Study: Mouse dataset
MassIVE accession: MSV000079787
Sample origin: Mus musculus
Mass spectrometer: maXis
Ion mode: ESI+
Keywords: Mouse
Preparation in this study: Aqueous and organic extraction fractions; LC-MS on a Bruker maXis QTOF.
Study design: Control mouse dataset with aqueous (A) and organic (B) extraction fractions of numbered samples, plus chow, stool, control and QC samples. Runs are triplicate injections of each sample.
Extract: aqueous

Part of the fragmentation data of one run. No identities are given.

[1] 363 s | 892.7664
120.081 21
129.102 33
130.065 15
205.103 26
217.094 18
233.095 16
234.123 100
262.116 55
263.122 20
279.113 17
345.154 25
363.168 24
380.165 19
387.269 17
554.244 14
728.391 52
729.389 15
845.420 19

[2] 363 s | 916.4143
120.080 23
129.102 13
187.107 11
199.071 8
217.081 18
229.153 100
230.155 13
245.075 26
276.169 8
337.241 8
344.178 26
345.191 8
346.123 10
374.120 13
443.137 9
461.144 10
462.262 11
739.234 8

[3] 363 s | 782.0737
104.053 30
120.080 59
127.083 32
129.102 89
171.111 32
186.124 53
187.107 100
230.113 27
240.133 41
287.171 36
301.148 29
358.177 36
372.230 28
473.270 38
544.298 36
545.311 31
672.346 27
760.343 29

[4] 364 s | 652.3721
104.055 4
110.071 6
120.079 6
129.101 4
173.126 4
217.132 5
229.117 5
253.162 6
263.138 100
264.140 21
340.194 5
357.228 8
358.693 5
360.155 11
464.758 4
473.239 4
536.238 5
554.240 5

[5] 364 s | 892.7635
120.080 38
129.104 31
130.066 23
159.089 16
205.098 16
217.100 19
233.094 21
234.122 100
245.085 21
262.117 68
337.249 17
345.152 30
363.166 37
387.267 33
728.396 60
729.392 24
754.346 17
843.397 18

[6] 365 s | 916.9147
120.082 23
129.101 15
136.076 16
143.118 12
180.077 11
186.090 12
187.105 16
199.111 11
201.118 14
217.080 13
229.153 100
230.156 14
235.110 16
245.075 24
344.179 24
347.203 12
462.263 15
523.280 12

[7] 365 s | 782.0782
101.069 38
127.084 41
129.102 100
169.130 38
186.125 54
187.106 85
188.110 40
214.155 42
240.133 38
284.124 99
287.172 40
443.251 36
462.270 35
520.257 37
544.286 37
554.249 35
631.304 36
672.361 46

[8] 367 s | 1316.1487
120.081 36
342.132 33
382.210 31
402.181 29
455.207 38
462.259 34
524.254 26
528.202 26
529.237 28
560.251 41
712.308 26
969.548 41
970.568 30
1005.514 28
1082.775 26
1223.596 28
1312.508 26
1316.145 100

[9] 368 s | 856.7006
120.080 93
129.102 100
136.074 35
159.086 31
172.109 30
173.090 31
173.124 45
201.124 64
203.138 53
215.134 51
229.110 40
230.074 65
231.170 32
234.142 32
300.149 37
315.159 39
462.266 31
834.426 34

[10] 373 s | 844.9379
118.086 25
173.129 20
185.165 27
213.158 28
219.134 100
229.099 27
230.111 21
242.150 44
312.158 28
329.182 44
342.185 27
347.191 30
470.243 30
549.786 21
688.367 46
741.351 29
786.406 31
786.905 22

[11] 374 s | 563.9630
110.072 100
118.088 33
120.081 44
153.103 39
173.128 37
185.164 94
186.172 30
201.116 32
213.159 48
219.131 93
229.104 31
267.115 31
414.180 34
444.723 31
487.249 31
529.199 62
549.782 33
561.254 31

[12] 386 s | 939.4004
101.071 30
104.051 20
129.103 27
136.074 30
171.073 20
173.128 100
201.120 89
229.084 20
299.138 19
332.162 21
362.103 20
431.281 22
475.171 23
541.274 22
709.263 36
709.321 23
850.051 27
939.406 37

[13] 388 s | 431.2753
134.104 8
135.083 10
147.115 12
149.133 8
181.061 8
215.192 8
255.211 10
261.186 12
266.105 10
281.225 8
337.193 11
337.248 8
356.078 9
359.160 9
417.244 8
419.679 8
429.263 74
431.277 100

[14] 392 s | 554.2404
237.157 6
360.176 6
413.003 7
447.240 8
465.259 7
466.198 7
472.415 6
475.328 8
493.270 6
500.222 6
502.302 8
518.211 10
520.234 8
525.066 7
536.226 13
538.249 21
551.802 6
554.242 100

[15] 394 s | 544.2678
136.073 13
188.151 8
215.142 9
259.212 8
295.144 9
443.169 10
469.298 9
477.747 9
484.288 9
491.729 12
508.236 22
524.238 10
526.254 26
527.265 18
538.246 14
541.241 8
542.252 18
544.265 100

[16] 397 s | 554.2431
130.086 15
131.085 13
144.102 17
145.101 19
164.033 18
201.164 13
317.144 11
331.194 12
376.909 12
445.224 14
475.346 17
511.199 14
511.305 12
518.216 20
536.231 15
538.242 22
539.261 16
554.247 100

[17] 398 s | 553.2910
105.069 14
119.081 13
122.028 12
130.085 19
131.086 14
144.100 17
145.101 13
147.117 13
179.103 13
201.162 15
331.189 17
447.228 11
463.248 11
510.325 14
536.237 12
537.237 11
538.232 16
553.294 100

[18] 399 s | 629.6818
120.080 32
127.092 20
130.088 21
159.079 28
175.144 25
185.092 25
201.125 22
225.110 25
269.125 28
415.328 23
481.272 20
538.249 100
539.247 26
540.259 19
544.272 19
556.267 27
594.302 39
596.297 24

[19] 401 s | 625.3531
271.205 4
288.946 3
289.214 9
331.953 4
393.971 4
394.968 4
413.976 3
416.968 5
431.325 4
455.988 7
475.997 6
477.992 9
478.997 5
540.002 15
541.007 4
558.028 4
622.028 100
623.031 38

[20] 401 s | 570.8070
104.052 18
120.080 100
121.086 19
129.100 19
130.086 23
136.077 19
147.114 35
207.113 17
214.123 17
233.162 40
261.161 24
283.141 19
301.153 17
321.128 46
349.147 23
385.172 16
407.266 18
554.249 16

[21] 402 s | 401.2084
99.027 16
115.963 16
116.015 15
117.958 11
145.057 11
160.979 11
193.935 12
205.965 12
222.184 100
223.075 14
223.186 27
228.969 14
262.185 17
280.169 48
308.163 34
309.172 16
361.185 12
399.225 11

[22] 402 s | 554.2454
104.958 13
153.055 13
183.060 14
222.086 12
229.157 13
235.100 18
243.143 11
281.255 11
309.220 15
320.107 11
442.185 12
447.234 12
511.315 11
520.244 17
536.234 13
538.241 12
542.241 18
554.245 100

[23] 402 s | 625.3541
110.072 4
271.204 5
289.220 7
289.941 6
393.968 8
413.977 5
415.972 3
455.981 6
457.974 5
477.987 6
538.254 5
540.005 11
541.010 6
558.014 6
559.004 5
587.316 3
622.027 100
623.030 46

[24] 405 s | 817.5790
102.057 6
104.052 8
120.079 12
129.102 17
147.119 6
173.127 9
195.143 7
211.140 6
242.149 7
243.134 7
337.248 8
355.264 38
356.267 16
357.273 6
371.258 12
373.272 100
374.275 36
375.272 9

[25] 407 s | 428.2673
109.106 9
146.106 11
157.100 9
161.132 11
173.132 12
185.134 16
187.148 9
199.149 12
213.163 13
222.158 9
247.172 10
273.183 9
355.263 100
356.267 24
373.269 20
374.274 15
393.213 14
411.223 30

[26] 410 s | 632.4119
245.152 5
337.251 4
355.263 100
356.265 26
373.273 15
429.231 8
431.277 4
447.241 40
448.244 8
465.252 33
466.254 9
483.261 3

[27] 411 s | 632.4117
213.164 3
245.153 4
319.239 3
337.253 5
355.263 100
356.266 31
357.268 5
373.273 14
374.276 6
429.231 8
431.277 4
447.242 45
448.244 12
465.252 41
466.254 11
483.263 6

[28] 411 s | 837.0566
355.263 11
373.273 7
431.278 100
432.280 13
449.287 4

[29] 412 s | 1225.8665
337.250 3
355.263 64
356.267 15
373.273 100
374.277 26
375.278 4
391.284 7
799.569 8
800.575 4
817.581 22
818.584 12

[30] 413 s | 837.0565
355.263 10
356.266 3
373.273 7
431.277 100
432.279 16
449.286 4

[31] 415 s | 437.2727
105.070 18
167.102 13
173.133 25
199.147 21
200.143 13
307.103 14
321.095 15
343.163 13
355.261 100
356.266 22
403.121 12
407.171 15
408.177 15
409.181 28
410.187 13
427.201 14
428.200 16
429.236 26

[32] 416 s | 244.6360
91.054 37
97.968 81
105.070 64
133.101 37
145.099 58
147.113 38
157.097 39
159.050 40
159.115 50
164.080 39
165.093 41
167.036 38
179.034 38
197.107 48
206.115 60
215.118 74
224.124 100
239.182 37

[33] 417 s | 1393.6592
133.062 18
229.082 25
244.091 75
245.092 15
246.106 45
340.145 15
357.140 100
442.227 17
470.224 36
505.281 17
528.240 14
553.252 24
571.272 27
572.271 20
612.314 21
1165.505 14
1223.620 15
1375.203 15

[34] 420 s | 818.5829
104.051 6
110.072 6
129.101 12
136.074 6
159.116 6
173.089 6
173.126 9
201.125 5
231.099 9
247.178 6
337.256 5
355.263 100
356.264 30
357.272 5
373.272 48
374.275 16
640.306 5
771.386 5

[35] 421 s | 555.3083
121.100 20
147.078 13
150.063 12
164.038 24
166.088 14
182.908 13
184.071 15
189.163 26
274.102 13
333.202 24
355.263 18
383.674 15
394.299 13
447.242 15
457.347 13
459.395 14
493.247 16
555.312 100

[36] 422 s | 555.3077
109.102 22
120.081 27
130.084 21
144.100 22
147.119 25
164.032 20
203.178 24
303.181 22
333.208 44
335.231 19
355.260 22
356.271 18
435.946 19
447.245 18
449.699 18
511.223 22
538.244 26
555.308 100

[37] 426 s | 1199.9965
120.082 53
133.060 49
136.076 29
147.115 25
185.057 24
215.140 25
227.096 29
229.082 60
244.093 100
246.108 59
329.143 24
357.140 44
357.177 35
359.120 23
470.218 42
488.204 28
974.240 28
990.484 23

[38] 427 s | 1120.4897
101.068 34
114.055 50
120.081 42
129.102 64
136.076 31
187.068 29
201.087 30
229.084 65
244.092 100
246.112 42
319.199 31
357.138 78
357.176 30
450.233 29
470.222 31
571.272 30
709.339 34
967.488 30

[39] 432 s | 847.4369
129.101 80
136.076 27
143.121 27
173.130 28
189.127 29
215.067 30
217.086 34
217.130 30
229.081 28
232.094 38
244.094 40
317.192 42
343.128 88
414.160 100
415.161 54
527.246 59
692.361 29
820.450 53

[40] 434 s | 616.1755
120.083 14
122.026 8
148.002 9
149.102 9
199.178 14
243.125 9
285.124 11
299.137 18
300.141 11
317.162 12
384.330 11
389.180 9
395.149 11
484.247 8
552.251 9
557.159 31
558.179 11
616.175 100

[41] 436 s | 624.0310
475.992 3
477.986 5
540.006 14
558.014 5
622.029 100
624.035 3

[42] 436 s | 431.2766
53.978 7
105.071 8
110.072 8
131.091 10
145.103 8
151.005 8
157.100 12
159.116 11
175.143 11
227.184 11
240.189 13
253.189 13
254.202 9
255.211 8
322.258 9
383.293 7
411.285 16
431.277 100

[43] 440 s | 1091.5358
120.080 21
183.119 24
219.115 23
226.150 19
228.130 24
290.081 20
318.827 22
423.358 19
432.173 19
507.131 24
534.263 18
586.549 18
795.120 20
820.408 19
826.205 20
831.447 19
846.423 18
1091.542 100

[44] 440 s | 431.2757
101.063 15
125.025 13
133.061 25
133.102 23
159.098 15
173.963 13
185.133 13
206.991 13
228.178 18
241.203 15
251.098 14
253.191 21
278.970 13
316.953 13
337.983 14
341.332 15
429.241 22
431.279 100

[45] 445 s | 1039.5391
110.074 12
120.081 18
127.037 9
145.050 15
201.120 14
201.161 13
219.171 8
244.095 12
316.140 8
405.350 11
406.346 15
423.359 100
424.366 36
425.367 13
441.371 18
567.410 11
581.391 9
599.388 12

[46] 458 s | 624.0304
393.970 3
475.994 3
477.989 7
540.005 12
558.018 3
622.028 100

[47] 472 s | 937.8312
120.081 52
126.054 23
138.070 30
157.134 100
185.051 29
201.123 26
212.101 37
260.100 24
300.152 32
315.151 24
357.173 27
399.193 24
402.199 25
418.153 26
444.220 26
456.244 24
702.348 29
920.997 27

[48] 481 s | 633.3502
129.099 15
130.089 20
131.088 20
144.105 25
145.102 12
159.123 18
184.078 13
201.166 12
236.107 12
410.214 13
411.252 13
444.952 15
448.207 12
457.319 16
536.239 21
537.220 14
629.618 14
633.353 100

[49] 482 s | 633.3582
119.091 14
129.072 20
130.083 24
185.051 13
197.139 13
201.122 28
205.163 14
270.169 14
312.374 15
317.084 14
367.747 14
398.468 14
402.235 16
455.314 17
457.332 25
490.930 16
537.511 14
633.352 100

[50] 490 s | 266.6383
104.107 79
112.992 27
118.920 51
124.999 45
136.931 95
149.018 16
154.942 36
158.038 16
162.946 55
163.017 14
180.957 36
181.024 15
181.964 12
184.072 100
192.955 23
198.965 23
226.013 16
237.102 17

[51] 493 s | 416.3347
109.106 15
119.086 22
133.064 38
144.102 23
145.049 21
192.882 14
257.067 15
273.868 16
289.147 14
318.166 15
319.200 15
326.053 14
331.216 17
338.203 15
339.260 21
340.112 13
354.405 14
416.334 100

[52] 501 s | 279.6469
104.106 49
110.976 19
118.919 56
124.999 61
136.928 54
151.044 15
162.945 57
166.064 14
180.960 43
181.027 20
181.968 15
184.073 100
192.955 26
198.978 21
210.968 16
228.980 17
240.098 44
257.107 12

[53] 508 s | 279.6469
104.107 24
110.977 8
112.991 38
118.920 27
124.999 37
131.001 10
135.923 14
136.931 47
154.942 16
162.946 51
166.063 15
172.952 7
180.956 32
184.072 100
192.957 23
198.966 12
210.967 20
228.977 9

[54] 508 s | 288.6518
104.110 21
118.920 27
125.000 48
133.099 21
136.931 96
138.936 19
138.985 20
154.940 39
166.061 26
170.913 25
184.073 100
196.927 31
199.935 34
210.968 40
237.995 28
240.098 49
252.961 20
256.005 35

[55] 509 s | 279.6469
104.107 35
112.990 30
118.921 26
124.999 25
130.999 9
135.921 10
136.931 53
154.942 28
158.039 7
162.947 36
166.062 9
180.956 22
184.073 100
192.956 24
198.969 15
210.967 15
228.979 12
240.100 11

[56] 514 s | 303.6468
98.985 17
104.106 18
112.989 29
118.921 16
124.999 20
136.932 37
143.081 19
162.946 52
184.071 100
185.075 17
192.954 20
198.964 16
210.968 19
226.009 18
228.985 25
240.024 16
240.102 19
249.083 20

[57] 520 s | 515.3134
104.107 44
146.981 15
162.946 5
180.956 4
184.073 7
313.273 26
314.278 3
449.197 5
459.248 100
460.250 9
478.258 3
478.327 14
479.330 4
485.776 4
515.313 7

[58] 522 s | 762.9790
104.107 100
105.110 6
184.073 21
240.099 7
313.272 9
459.247 39
460.249 11
478.329 19
485.780 11
486.275 5
496.339 16
515.312 35
515.814 20
516.319 8
518.321 45
519.322 10
534.289 7
762.980 27

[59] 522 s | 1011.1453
104.107 25
459.247 36
460.251 6
510.353 3
518.321 100
519.324 19
520.333 3
1011.146 4

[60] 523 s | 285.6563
104.107 37
112.991 56
118.920 31
124.998 18
131.003 16
136.931 62
154.940 21
162.947 37
163.015 14
163.954 12
166.060 24
180.959 24
184.073 100
192.956 38
198.965 16
210.967 29
236.983 15
240.095 14

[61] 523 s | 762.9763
104.107 100
105.110 7
184.074 27
240.098 11
313.275 7
459.248 59
460.250 16
478.323 18
479.322 9
485.780 8
496.338 28
497.340 8
510.358 9
515.311 36
515.812 42
518.318 53
519.327 9
762.968 17

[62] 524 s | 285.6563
104.108 49
112.991 41
118.919 36
125.001 18
131.001 18
136.931 53
154.941 29
162.947 45
163.959 12
166.063 9
180.958 23
181.023 10
184.073 100
185.074 10
192.958 26
198.970 11
210.967 31
228.978 14

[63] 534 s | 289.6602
104.110 38
112.992 52
118.921 24
124.998 47
131.000 22
136.930 54
154.943 21
162.947 54
165.031 26
184.072 100
192.958 22
196.928 32
199.939 27
209.934 29
237.988 30
240.099 31
256.004 44
258.037 24

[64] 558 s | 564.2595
136.932 24
154.944 19
173.127 13
184.072 22
192.960 16
210.972 15
211.975 12
344.100 14
359.246 12
459.217 73
459.718 15
460.218 25
468.225 16
477.227 100
478.232 29
495.238 27
496.242 16
534.249 23

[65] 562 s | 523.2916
104.107 10
125.000 5
155.010 7
173.021 5
184.073 100
185.076 5
341.305 55
342.307 5
354.299 6
421.271 3
477.228 4
506.359 3

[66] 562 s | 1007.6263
104.108 11
184.072 16
310.312 8
341.304 66
342.307 18
343.308 6
421.270 16
464.312 23
465.316 8
482.322 95
483.324 22
484.330 6
506.369 7
524.370 100
525.371 26
526.308 7
526.372 8
546.350 7

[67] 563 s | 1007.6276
104.107 13
184.073 25
341.303 30
342.307 9
421.263 4
464.315 9
482.324 35
483.326 10
506.360 6
507.364 5
524.370 100
525.374 37
526.377 8

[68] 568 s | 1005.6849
104.106 10
184.072 13
216.066 4
310.304 3
341.301 18
342.300 4
421.283 5
464.315 7
471.058 4
482.321 31
483.313 9
506.362 6
524.372 100
525.374 59
526.306 4
526.376 7
546.354 8
639.257 4

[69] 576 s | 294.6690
98.990 12
104.107 17
112.993 23
118.921 51
119.927 12
136.930 100
154.942 23
162.947 20
166.062 16
172.952 14
174.945 12
177.965 13
180.957 22
184.074 85
192.958 29
210.967 13
214.920 11
264.060 14

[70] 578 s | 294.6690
104.107 24
112.992 13
118.921 50
136.931 100
154.941 20
162.946 17
174.960 14
175.951 14
184.074 52
192.960 19
195.974 14
198.968 13
208.003 10
210.970 16
214.914 12
226.012 18
232.923 11
274.143 16

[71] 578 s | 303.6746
104.107 15
112.988 14
118.925 35
136.931 100
148.971 10
154.943 36
158.968 10
162.946 13
172.954 19
179.114 11
180.959 12
184.072 35
185.038 13
192.956 55
210.967 23
228.977 22
243.119 11
256.010 11

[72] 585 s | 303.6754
118.920 10
136.930 100
139.036 11
154.940 26
158.039 10
162.946 28
172.953 21
176.032 10
176.942 9
180.958 14
192.956 17
208.006 13
210.969 27
211.966 11
228.977 16
240.096 13
242.945 10
246.048 9

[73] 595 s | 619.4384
168.002 12
267.942 15
289.941 13
331.950 16
351.966 23
354.943 14
393.968 37
415.969 17
455.990 21
457.981 15
475.995 29
477.987 48
478.984 16
493.997 15
540.005 100
541.015 21
558.013 41
619.439 89

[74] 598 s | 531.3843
176.995 6
195.018 7
212.964 6
215.130 9
297.982 6
315.898 6
325.079 7
333.105 6
352.979 6
384.068 7
400.114 8
413.974 7
437.344 6
441.976 6
493.321 9
521.047 6
529.247 8
531.385 100
